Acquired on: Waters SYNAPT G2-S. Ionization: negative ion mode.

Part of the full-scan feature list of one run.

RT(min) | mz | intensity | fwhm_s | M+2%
12.38 | 316.947 | 2.4e2 | 36 | -
12.38 | 267.151 | 1.6e2 | 16 | -
12.38 | 126.032 | 1.2e2 | 13 | -
12.39 | 196.908 | 3.9e2 | 8 | -
12.39 | 473.281 | 1.5e2 | 8 | -
12.39 | 391.000 | 1.4e2 | 19 | -
12.41 | 89.025 | 3.4e2 | 11 | -
12.41 | 258.845 | 3.1e2 | 12 | -
12.41 | 378.752 | 2.9e2 | 17 | -
12.41 | 332.845 | 2.6e2 | 19 | -
12.41 | 129.976 | 1.8e2 | 18 | -
12.41 | 599.377 | 1.3e2 | 6 | -
12.41 | 306.918 | 1.2e2 | 18 | -
12.43 | 669.457 | 3.7e2 | 8 | -
12.43 | 157.012 | 2.8e2 | 12 | -
12.43 | 239.914 | 1.2e2 | 6 | -
12.43 | 367.178 | 1.2e2 | 10 | -
12.45 | 181.000 | 2.7e2 | 8 | -
12.45 | 254.852 | 2.6e2 | 34 | -
12.45 | 482.425 | 2.3e2 | 11 | -
12.45 | 197.858 | 1.9e2 | 10 | -
12.45 | 240.835 | 1.4e2 | 9 | -
12.45 | 210.822 | 1.3e2 | 11 | -
12.47 | 381.372 | 3.2e2 | 14 | -
12.47 | 805.618 | 2.6e2 | 12 | -
12.47 | 292.985 | 2.0e2 | 12 | -
12.47 | 200.849 | 1.8e2 | 28 | -
12.47 | 253.218 | 1.2e2 | 8 | -
12.47 | 759.623 | 1.1e2 | 8 | -
12.49 | 481.425 | 4.2e2 | 6 | -
12.49 | 149.994 | 3.5e2 | 27 | -
12.49 | 174.888 | 3.3e2 | 19 | -
12.49 | 263.877 | 2.7e2 | 8 | -
12.49 | 238.932 | 2.4e2 | 33 | -
12.49 | 695.544 | 1.1e2 | 12 | -
12.49 | 312.904 | 1.0e2 | 10 | -
12.51 | 874.705 | 3.1e2 | 14 | -
12.51 | 411.346 | 2.7e2 | 8 | -
12.51 | 149.009 | 2.0e2 | 8 | -
12.51 | 355.287 | 1.4e2 | 7 | -
